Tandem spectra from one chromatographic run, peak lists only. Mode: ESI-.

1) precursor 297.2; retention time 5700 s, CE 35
mass/charge: 155.1, 160.9, 169.8, 183.0, 184.1, 196.9, 198.2, 199.1, 210.9, 212.0, 213.1, 217.3, 223.4, 225.2, 226.2, 229.3, 233.4, 234.8, 237.2, 240.3, 249.3, 251.2, 253.2, 265.3, 266.8, 269.3, 276.5, 278.1, 279.2, 280.0, 281.0, 297.3
rel_int: 2, 1, 3, 67, 13, 8, 2, 2, 2, 1, 1, 2, 1, 5, 2, 2, 5, 1, 6, 1, 1, 2, 100, 2, 2, 12, 1, 2, 50, 3, 2, 8

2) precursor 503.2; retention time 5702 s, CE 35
mass/charge: 143.0, 161.0, 179.0, 215.2, 221.1, 263.1, 280.2, 311.3, 323.1, 341.3, 344.0, 357.5, 375.3, 390.7, 409.6, 413.5, 417.3, 424.7, 430.1, 431.1, 440.3, 441.5, 443.1, 445.3, 447.3, 449.4, 456.9, 457.5, 459.5, 466.1, 467.9, 472.4, 484.4, 485.4, 486.0, 503.4
rel_int: 7, 48, 33, 9, 33, 27, 4, 7, 100, 27, 5, 13, 6, 5, 4, 15, 7, 5, 11, 4, 11, 18, 15, 5, 7, 11, 26, 17, 25, 4, 13, 5, 15, 38, 8, 8

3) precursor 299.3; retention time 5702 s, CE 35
mass/charge: 113.1, 119.9, 127.0, 151.1, 153.2, 158.2, 169.7, 171.0, 172.0, 179.0, 185.1, 193.1, 197.4, 208.9, 213.1, 215.1, 225.4, 227.2, 231.2, 237.1, 238.3, 239.3, 241.3, 243.2, 253.2, 254.4, 255.3, 258.0, 263.2, 267.1, 271.2, 279.4, 281.3, 282.4, 283.2, 284.2
rel_int: 2, 2, 1, 1, 1, 1, 1, 11, 3, 3, 7, 3, 1, 1, 3, 1, 7, 8, 2, 12, 1, 11, 3, 2, 52, 9, 21, 1, 8, 2, 8, 6, 100, 3, 6, 2

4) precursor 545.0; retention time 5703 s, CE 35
mass/charge: 179.1, 213.9, 245.9, 339.6, 341.2, 366.4, 371.6, 383.3, 388.1, 391.4, 410.7, 412.3, 413.6, 415.5, 447.0, 474.4, 481.1, 482.2, 491.4, 492.6, 498.1, 499.6, 500.2, 501.3, 502.5, 507.4, 513.5, 517.3, 525.2, 526.2, 527.1, 527.7, 545.1
rel_int: 1, 2, 2, 2, 3, 4, 2, 14, 2, 2, 2, 1, 1, 1, 2, 1, 100, 5, 2, 2, 5, 3, 5, 11, 1, 1, 1, 2, 6, 4, 6, 4, 2

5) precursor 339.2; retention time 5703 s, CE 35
mass/charge: 143.0, 168.9, 170.0, 171.1, 183.0, 184.0, 185.2, 197.0, 198.1, 210.9, 213.4, 225.1, 226.1, 239.2, 253.2, 254.4, 271.2, 275.2, 279.2, 293.3, 295.4, 297.3, 303.2, 307.4, 311.2, 319.2, 321.3, 322.4, 323.2, 339.4
rel_int: 2, 1, 3, 1, 100, 10, 1, 5, 5, 1, 2, 4, 3, 8, 3, 2, 14, 3, 2, 2, 33, 2, 2, 2, 6, 1, 98, 6, 23, 5

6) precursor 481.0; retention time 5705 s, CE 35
mass/charge: 168.9, 183.0, 197.8, 211.2, 214.2, 215.0, 219.1, 220.1, 230.9, 232.1, 278.2, 281.0, 311.3, 331.2, 342.2, 351.3, 362.2, 376.9, 395.3, 401.5, 407.3, 408.5, 409.3, 413.4, 421.5, 433.3, 434.6, 436.3, 437.5, 443.5, 445.6, 448.4, 449.3, 462.4, 463.4, 467.8
rel_int: 35, 3, 2, 2, 6, 3, 16, 3, 6, 8, 3, 100, 5, 98, 4, 3, 2, 3, 3, 4, 2, 5, 12, 2, 8, 4, 23, 2, 19, 2, 2, 5, 14, 34, 22, 3

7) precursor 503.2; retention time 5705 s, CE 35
mass/charge: 143.2, 151.0, 159.3, 161.0, 175.0, 179.1, 221.1, 263.0, 267.2, 281.0, 302.5, 319.1, 321.8, 323.1, 341.2, 383.3, 389.6, 391.0, 399.3, 401.5, 408.1, 413.1, 416.2, 417.7, 431.2, 434.9, 441.4, 456.4, 457.4, 459.3, 463.4, 467.5, 485.4, 486.7, 489.3, 499.3
rel_int: 5, 6, 8, 43, 5, 18, 68, 16, 6, 18, 5, 5, 8, 100, 26, 10, 9, 5, 9, 8, 15, 19, 9, 10, 8, 10, 9, 14, 7, 30, 7, 5, 40, 5, 5, 11

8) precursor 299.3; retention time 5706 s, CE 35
mass/charge: 93.0, 134.9, 145.1, 153.3, 171.0, 183.1, 185.0, 186.1, 199.1, 203.2, 205.1, 221.3, 225.2, 226.1, 227.3, 237.0, 239.2, 240.1, 241.1, 241.7, 253.3, 254.3, 255.2, 256.2, 263.2, 264.1, 270.3, 279.3, 281.2, 282.3, 283.2, 285.1
rel_int: 2, 3, 1, 1, 3, 3, 10, 2, 14, 1, 2, 1, 2, 2, 5, 4, 4, 1, 3, 1, 70, 13, 33, 3, 5, 3, 4, 3, 100, 1, 13, 1

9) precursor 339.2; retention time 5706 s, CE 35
mass/charge: 119.0, 157.0, 170.0, 171.0, 183.0, 183.9, 196.3, 197.1, 198.0, 211.1, 213.0, 225.1, 239.1, 245.3, 255.1, 267.0, 268.3, 271.3, 273.1, 275.4, 276.7, 277.5, 295.4, 296.2, 296.9, 303.0, 307.1, 311.3, 321.3, 322.1, 323.3, 339.3
rel_int: 1, 1, 8, 3, 76, 10, 1, 6, 1, 2, 2, 4, 3, 2, 4, 3, 3, 19, 2, 4, 4, 1, 31, 1, 3, 1, 1, 5, 100, 2, 22, 6

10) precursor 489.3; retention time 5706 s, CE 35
mass/charge: 160.9, 195.4, 215.3, 221.2, 239.2, 260.2, 281.4, 295.4, 303.3, 305.1, 323.1, 323.7, 334.1, 341.2, 353.4, 355.2, 361.2, 370.5, 371.1, 383.2, 391.0, 397.6, 417.1, 421.2, 425.4, 426.6, 432.9, 437.2, 441.4, 443.1, 445.3, 447.2, 453.3, 471.2, 473.0, 474.4
rel_int: 23, 23, 13, 10, 7, 8, 80, 19, 12, 6, 100, 7, 7, 9, 9, 11, 6, 11, 10, 19, 10, 8, 7, 5, 6, 13, 5, 7, 7, 67, 80, 7, 11, 88, 17, 7

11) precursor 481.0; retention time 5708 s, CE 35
mass/charge: 168.9, 195.1, 215.0, 219.0, 230.9, 274.3, 281.1, 297.0, 300.5, 311.4, 313.2, 325.3, 327.4, 331.0, 389.3, 391.3, 418.6, 421.5, 425.5, 430.5, 434.3, 435.4, 436.8, 437.5, 438.5, 445.3, 447.2, 448.7, 449.5, 450.5, 451.4, 453.2, 455.1, 461.8, 463.1, 464.4
rel_int: 52, 3, 5, 33, 4, 3, 100, 6, 6, 8, 7, 5, 2, 53, 7, 3, 2, 4, 4, 3, 4, 5, 8, 13, 3, 7, 5, 6, 8, 3, 10, 9, 3, 4, 36, 5

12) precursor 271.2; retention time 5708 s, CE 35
mass/charge: 95.0, 99.1, 116.0, 129.9, 139.0, 153.8, 154.8, 156.9, 167.1, 171.0, 177.0, 191.3, 193.2, 197.4, 199.3, 207.0, 209.2, 211.3, 212.8, 225.1, 227.1, 228.3, 239.2, 251.0, 253.2, 255.2, 256.0
rel_int: 2, 3, 2, 3, 1, 1, 2, 3, 1, 11, 6, 3, 1, 10, 5, 2, 7, 9, 20, 56, 29, 1, 1, 3, 100, 33, 6

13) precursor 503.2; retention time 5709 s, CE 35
mass/charge: 155.2, 160.9, 179.2, 217.6, 221.1, 234.0, 250.5, 259.2, 262.9, 275.1, 281.1, 293.2, 305.2, 312.2, 318.9, 323.1, 341.1, 355.4, 410.5, 413.3, 415.5, 421.6, 431.3, 441.4, 448.6, 456.7, 457.4, 459.4, 467.6, 471.3, 473.5, 475.5, 476.6, 484.6, 485.4, 486.3
rel_int: 5, 57, 31, 6, 38, 4, 13, 4, 14, 4, 23, 6, 5, 5, 5, 100, 35, 3, 13, 4, 8, 4, 4, 12, 15, 13, 5, 17, 4, 9, 12, 4, 4, 19, 20, 6

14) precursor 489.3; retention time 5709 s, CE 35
mass/charge: 160.8, 197.1, 237.3, 257.0, 273.0, 281.4, 283.4, 285.1, 311.4, 315.4, 321.4, 322.9, 323.6, 329.4, 341.3, 353.4, 368.8, 370.9, 383.1, 389.5, 399.2, 401.4, 403.5, 417.2, 425.2, 442.7, 443.3, 445.2, 447.6, 453.1, 454.2, 457.3, 461.4, 471.2, 483.4, 488.9
rel_int: 10, 4, 11, 6, 8, 100, 14, 4, 8, 5, 4, 31, 5, 5, 9, 15, 6, 24, 12, 9, 7, 8, 8, 18, 6, 56, 41, 20, 13, 6, 10, 5, 5, 63, 7, 5

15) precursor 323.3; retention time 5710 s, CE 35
mass/charge: 101.0, 108.7, 113.0, 119.0, 122.9, 125.0, 143.0, 148.9, 155.0, 159.0, 161.0, 166.9, 177.1, 178.8, 181.2, 183.9, 197.0, 203.0, 213.2, 221.2, 233.0, 235.0, 245.2, 251.0, 254.9, 259.4, 262.9, 265.5, 275.0, 277.3, 279.2, 287.4, 293.3, 295.3, 305.2, 306.2
rel_int: 20, 3, 44, 4, 3, 12, 36, 6, 5, 3, 100, 3, 2, 26, 3, 7, 4, 20, 4, 9, 87, 10, 4, 4, 3, 6, 5, 5, 10, 4, 22, 5, 5, 43, 89, 5

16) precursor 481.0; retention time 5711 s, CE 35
mass/charge: 156.8, 169.0, 213.0, 219.0, 231.0, 251.2, 265.4, 269.3, 270.2, 276.2, 281.0, 282.2, 295.0, 309.1, 311.5, 312.2, 318.7, 331.0, 342.2, 379.3, 393.5, 418.3, 419.0, 420.5, 431.6, 434.3, 435.2, 437.4, 442.3, 445.2, 447.6, 449.5, 462.5, 463.4, 465.7, 477.3
rel_int: 7, 49, 8, 21, 7, 3, 4, 5, 3, 5, 80, 4, 3, 3, 6, 5, 4, 100, 5, 5, 3, 5, 7, 8, 3, 5, 7, 15, 3, 12, 5, 13, 42, 49, 7, 4

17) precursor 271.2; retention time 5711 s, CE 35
mass/charge: 96.6, 157.2, 167.1, 177.2, 181.3, 197.5, 199.3, 202.9, 205.2, 209.4, 211.1, 212.9, 213.6, 215.1, 223.2, 225.4, 227.0, 228.0, 229.1, 235.2, 241.2, 243.0, 251.2, 253.2, 255.3
rel_int: 1, 4, 3, 2, 7, 3, 6, 4, 1, 4, 18, 2, 2, 5, 3, 60, 49, 5, 2, 14, 14, 15, 3, 100, 25

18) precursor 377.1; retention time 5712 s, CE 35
mass/charge: 113.1, 124.9, 131.2, 143.2, 160.9, 166.9, 179.0, 185.1, 197.4, 209.3, 214.7, 221.2, 231.1, 238.2, 240.1, 250.6, 261.3, 262.9, 265.3, 278.3, 281.3, 285.1, 297.4, 298.3, 305.4, 311.2, 313.2, 323.1, 326.5, 333.0, 333.8, 341.1, 344.2, 349.4, 358.6, 359.4
rel_int: 2, 2, 4, 5, 57, 3, 100, 2, 2, 3, 4, 14, 2, 2, 3, 11, 2, 34, 5, 3, 8, 6, 2, 4, 2, 3, 3, 12, 1, 7, 4, 92, 5, 2, 12, 18

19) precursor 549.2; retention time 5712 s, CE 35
mass/charge: 187.1, 225.4, 226.0, 247.1, 282.1, 309.0, 339.3, 341.5, 367.6, 371.6, 390.3, 391.3, 424.5, 432.1, 442.8, 453.2, 459.2, 465.5, 467.8, 486.4, 489.4, 491.5, 492.6, 494.4, 502.7, 503.4, 504.7, 505.5, 514.4, 517.5, 518.6, 525.6, 531.1, 533.7
rel_int: 11, 6, 2, 3, 2, 6, 5, 4, 2, 6, 2, 2, 3, 4, 13, 4, 3, 8, 13, 10, 4, 6, 6, 14, 28, 100, 59, 3, 4, 11, 2, 10, 28, 8

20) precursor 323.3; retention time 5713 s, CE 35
mass/charge: 97.0, 100.9, 112.9, 119.1, 125.1, 138.7, 142.9, 159.0, 161.0, 173.1, 179.0, 182.2, 183.1, 203.2, 215.0, 221.0, 233.0, 235.2, 238.0, 245.0, 255.5, 257.0, 259.2, 261.3, 263.0, 269.2, 275.2, 277.1, 278.3, 279.1, 282.0, 291.2, 293.2, 295.3, 305.2, 323.3
rel_int: 5, 25, 27, 3, 3, 2, 23, 3, 72, 4, 19, 2, 2, 23, 5, 14, 100, 14, 2, 3, 2, 2, 3, 8, 2, 2, 10, 2, 5, 12, 3, 3, 7, 31, 45, 3

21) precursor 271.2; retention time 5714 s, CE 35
mass/charge: 92.9, 129.0, 167.0, 168.9, 185.2, 197.2, 209.2, 211.3, 213.1, 214.9, 225.3, 227.1, 235.0, 241.1, 243.2, 251.2, 253.1, 254.1, 255.2
rel_int: 1, 4, 2, 4, 2, 3, 10, 6, 12, 1, 49, 37, 5, 8, 6, 3, 100, 1, 8

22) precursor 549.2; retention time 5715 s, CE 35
mass/charge: 169.0, 229.3, 283.0, 284.9, 287.1, 296.4, 311.1, 328.3, 348.0, 351.4, 356.0, 381.3, 383.2, 386.5, 401.1, 407.2, 415.0, 427.7, 441.3, 447.5, 459.3, 466.3, 469.7, 476.6, 487.3, 489.8, 493.7, 494.6, 503.3, 505.0, 505.6, 507.2, 511.3, 513.5, 531.2, 532.6
rel_int: 6, 5, 2, 3, 5, 4, 9, 5, 16, 2, 6, 9, 3, 5, 13, 3, 15, 2, 4, 2, 6, 2, 6, 6, 9, 6, 7, 3, 100, 18, 2, 2, 9, 8, 31, 12

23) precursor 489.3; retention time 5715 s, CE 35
mass/charge: 147.2, 172.1, 183.0, 269.4, 274.1, 275.4, 281.3, 291.0, 301.1, 305.4, 320.7, 323.0, 325.3, 341.3, 353.5, 364.2, 370.8, 375.3, 382.7, 383.6, 388.2, 390.2, 398.9, 421.4, 435.3, 443.1, 444.0, 445.2, 454.1, 457.3, 461.4, 469.3, 471.4, 472.3, 473.6, 488.9
rel_int: 4, 5, 12, 8, 6, 23, 66, 8, 8, 33, 7, 14, 5, 5, 13, 7, 18, 12, 17, 11, 5, 10, 5, 9, 5, 91, 6, 29, 6, 10, 5, 11, 100, 13, 9, 4

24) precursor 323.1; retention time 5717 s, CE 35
mass/charge: 100.9, 110.8, 113.0, 118.8, 125.0, 129.0, 130.8, 142.9, 155.0, 160.4, 161.0, 163.0, 167.0, 179.1, 203.1, 221.0, 223.1, 233.0, 235.2, 239.3, 243.3, 245.1, 250.9, 253.0, 261.2, 263.1, 264.9, 265.6, 275.1, 278.4, 279.3, 281.3, 293.2, 295.4, 305.1, 305.9
rel_int: 24, 2, 36, 8, 9, 2, 2, 31, 4, 6, 100, 2, 7, 13, 7, 22, 2, 63, 5, 2, 2, 3, 5, 2, 2, 3, 4, 4, 7, 2, 6, 7, 3, 16, 56, 4

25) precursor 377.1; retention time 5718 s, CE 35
mass/charge: 119.1, 149.1, 161.0, 179.0, 183.2, 197.1, 215.2, 219.2, 220.6, 221.3, 229.3, 233.1, 250.8, 263.1, 268.2, 269.0, 273.2, 275.5, 281.1, 283.5, 289.5, 293.4, 304.9, 314.2, 322.9, 328.0, 333.1, 340.9, 341.5, 342.2, 343.2, 344.4, 345.5, 347.2, 358.3, 359.2
rel_int: 6, 6, 49, 100, 2, 2, 4, 4, 5, 5, 3, 5, 15, 22, 6, 4, 4, 3, 25, 3, 3, 4, 6, 2, 23, 3, 8, 75, 4, 2, 3, 2, 3, 4, 15, 18

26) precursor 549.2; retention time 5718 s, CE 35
mass/charge: 209.2, 223.1, 296.0, 302.4, 304.8, 324.1, 343.4, 353.3, 368.2, 381.0, 401.1, 404.3, 412.9, 417.3, 434.4, 435.2, 459.1, 463.2, 464.7, 474.4, 485.3, 487.6, 489.4, 495.6, 503.3, 504.3, 505.4, 506.6, 511.1, 514.4, 519.8, 521.5, 530.9, 531.9, 532.7, 533.3
rel_int: 2, 4, 4, 1, 2, 3, 7, 8, 2, 6, 6, 2, 2, 1, 4, 1, 2, 2, 6, 3, 3, 15, 2, 3, 100, 10, 12, 5, 2, 5, 2, 3, 13, 3, 35, 2

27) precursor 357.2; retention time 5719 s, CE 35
mass/charge: 117.0, 132.8, 171.2, 185.0, 201.0, 203.0, 213.3, 215.2, 227.4, 229.3, 243.1, 255.3, 257.2, 261.1, 261.7, 263.2, 271.3, 285.2, 294.6, 295.4, 297.3, 299.3, 301.4, 303.1, 311.3, 313.2, 315.1, 319.4, 321.4, 323.3, 325.4, 339.2, 340.3, 341.2
rel_int: 1, 1, 2, 2, 1, 2, 3, 3, 3, 5, 2, 1, 4, 2, 1, 4, 3, 3, 2, 2, 5, 6, 3, 1, 1, 5, 2, 4, 5, 3, 2, 100, 3, 24

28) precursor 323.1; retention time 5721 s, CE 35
mass/charge: 101.0, 112.9, 118.8, 124.9, 128.9, 141.1, 143.0, 149.1, 158.9, 160.9, 163.1, 167.1, 179.0, 181.0, 185.0, 196.9, 203.1, 203.9, 209.0, 210.0, 219.0, 221.1, 231.1, 233.1, 251.3, 255.2, 261.3, 263.2, 265.0, 275.1, 279.2, 280.2, 293.1, 295.3, 305.2, 323.2
rel_int: 33, 45, 7, 9, 3, 2, 21, 3, 6, 100, 4, 8, 25, 4, 7, 4, 15, 3, 3, 4, 2, 22, 2, 96, 5, 4, 2, 6, 5, 3, 12, 2, 6, 34, 74, 3

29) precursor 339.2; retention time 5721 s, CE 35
mass/charge: 119.1, 155.0, 161.0, 170.0, 182.9, 184.0, 185.1, 197.2, 198.0, 211.2, 214.9, 225.2, 239.2, 244.0, 245.2, 257.4, 259.2, 271.3, 275.3, 277.3, 279.5, 281.2, 283.2, 285.0, 293.2, 295.3, 297.3, 303.4, 307.3, 310.5, 311.2, 321.3, 322.6, 323.3, 336.0, 339.4
rel_int: 3, 1, 2, 7, 92, 11, 1, 5, 1, 2, 1, 3, 2, 1, 3, 1, 1, 27, 2, 1, 2, 2, 1, 2, 4, 23, 6, 1, 2, 1, 3, 100, 3, 16, 2, 9

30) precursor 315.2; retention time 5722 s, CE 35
mass/charge: 95.9, 112.7, 149.1, 183.0, 187.2, 206.8, 211.2, 225.4, 235.1, 253.3, 256.2, 269.2, 270.2, 271.2, 279.5, 297.3, 299.4
rel_int: 1, 1, 2, 1, 2, 2, 2, 1, 6, 54, 1, 5, 1, 4, 1, 100, 3

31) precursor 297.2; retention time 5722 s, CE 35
mass/charge: 93.1, 156.1, 169.7, 183.0, 184.1, 184.9, 197.0, 198.2, 199.2, 203.2, 212.1, 213.2, 217.1, 223.3, 225.2, 226.2, 226.8, 233.3, 237.2, 240.2, 241.7, 251.2, 253.3, 254.1, 255.2, 256.1, 269.2, 279.2, 281.2, 297.2
rel_int: 2, 3, 2, 68, 20, 2, 5, 4, 2, 1, 2, 1, 2, 1, 6, 3, 1, 4, 2, 1, 1, 3, 100, 3, 1, 1, 17, 58, 2, 14

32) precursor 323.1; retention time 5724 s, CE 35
mass/charge: 96.9, 101.0, 110.9, 112.9, 118.9, 125.1, 129.1, 130.9, 139.0, 143.0, 149.0, 161.1, 175.2, 179.1, 197.0, 203.1, 209.1, 215.1, 221.1, 223.0, 233.1, 235.1, 248.8, 250.7, 253.3, 262.9, 265.3, 278.7, 279.3, 287.3, 293.2, 295.3, 305.2, 307.3, 320.3, 323.2
rel_int: 5, 23, 4, 32, 6, 8, 7, 17, 4, 36, 7, 100, 4, 18, 6, 21, 2, 3, 19, 4, 86, 11, 9, 3, 4, 6, 6, 6, 8, 8, 3, 14, 86, 3, 2, 4

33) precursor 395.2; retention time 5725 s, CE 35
mass/charge: 299.1, 307.5, 323.4, 333.4, 335.7, 349.1, 351.4, 359.1, 377.3
rel_int: 1, 11, 5, 100, 2, 2, 48, 2, 4

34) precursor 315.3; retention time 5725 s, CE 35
mass/charge: 112.7, 208.9, 211.1, 227.3, 231.2, 241.0, 243.1, 247.1, 253.3, 255.2, 268.6, 269.4, 270.5, 271.2, 273.0, 274.8, 285.3, 295.5, 297.3, 298.2, 300.2
rel_int: 1, 1, 1, 2, 3, 1, 2, 2, 52, 1, 1, 2, 2, 4, 1, 1, 3, 1, 100, 4, 8

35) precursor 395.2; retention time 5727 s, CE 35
mass/charge: 307.3, 323.3, 333.4, 351.3, 365.2, 377.0, 378.0, 386.3
rel_int: 10, 7, 100, 37, 2, 3, 1, 1

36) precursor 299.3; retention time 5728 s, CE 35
mass/charge: 93.0, 113.1, 123.3, 126.9, 141.3, 143.1, 171.2, 184.0, 185.0, 197.3, 198.2, 199.1, 211.3, 213.1, 225.2, 227.3, 228.3, 231.1, 233.0, 237.1, 239.4, 253.3, 254.7, 255.4, 260.9, 263.2, 267.0, 267.9, 269.1, 270.8, 279.0, 280.6, 281.3, 282.5, 283.2, 299.5
rel_int: 7, 3, 3, 2, 3, 3, 7, 3, 12, 3, 2, 7, 2, 2, 5, 11, 6, 3, 6, 8, 14, 81, 25, 30, 3, 23, 3, 7, 3, 9, 5, 3, 100, 6, 30, 2

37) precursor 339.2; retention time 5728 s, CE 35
mass/charge: 154.9, 170.1, 171.1, 181.3, 183.1, 184.0, 197.2, 198.0, 211.0, 225.0, 227.1, 239.0, 240.1, 246.2, 265.2, 267.5, 271.3, 275.4, 276.4, 281.2, 293.4, 295.3, 303.1, 308.8, 311.3, 321.3, 322.2, 323.4, 339.4
rel_int: 1, 5, 1, 1, 80, 12, 12, 2, 3, 2, 2, 4, 2, 1, 1, 2, 23, 4, 1, 1, 2, 41, 5, 1, 2, 100, 5, 11, 2

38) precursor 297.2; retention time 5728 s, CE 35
mass/charge: 110.0, 142.8, 170.0, 183.0, 184.0, 185.3, 197.2, 198.0, 199.1, 211.1, 212.2, 213.1, 215.3, 225.2, 225.9, 233.2, 237.3, 244.1, 252.8, 253.4, 255.3, 257.2, 262.0, 264.8, 267.4, 268.2, 269.2, 279.2, 280.0, 297.2
rel_int: 1, 2, 2, 92, 17, 2, 10, 4, 1, 2, 4, 2, 3, 15, 1, 5, 4, 1, 18, 100, 1, 1, 2, 1, 1, 2, 13, 68, 2, 11

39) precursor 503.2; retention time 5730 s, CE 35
mass/charge: 161.0, 173.2, 179.1, 204.0, 211.3, 221.1, 249.5, 253.2, 254.2, 262.8, 273.0, 281.1, 309.2, 323.2, 335.3, 341.0, 359.3, 363.5, 375.0, 389.3, 413.3, 417.2, 429.2, 443.2, 445.3, 449.4, 450.4, 451.6, 457.3, 458.3, 459.4, 467.3, 471.3, 485.2, 486.1, 487.3
rel_int: 29, 3, 37, 5, 2, 53, 3, 11, 10, 11, 2, 3, 7, 100, 9, 21, 2, 6, 5, 2, 14, 5, 5, 5, 2, 10, 4, 3, 27, 10, 31, 35, 3, 21, 3, 5

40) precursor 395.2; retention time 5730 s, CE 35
mass/charge: 307.4, 323.3, 333.4, 351.3
rel_int: 6, 8, 100, 49

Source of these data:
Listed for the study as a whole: food metagenome, blank sample
Acquired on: LTQ-FT (Thermo Fisher Scientific)
Sample: organism: food metagenome; food: Honey
Title: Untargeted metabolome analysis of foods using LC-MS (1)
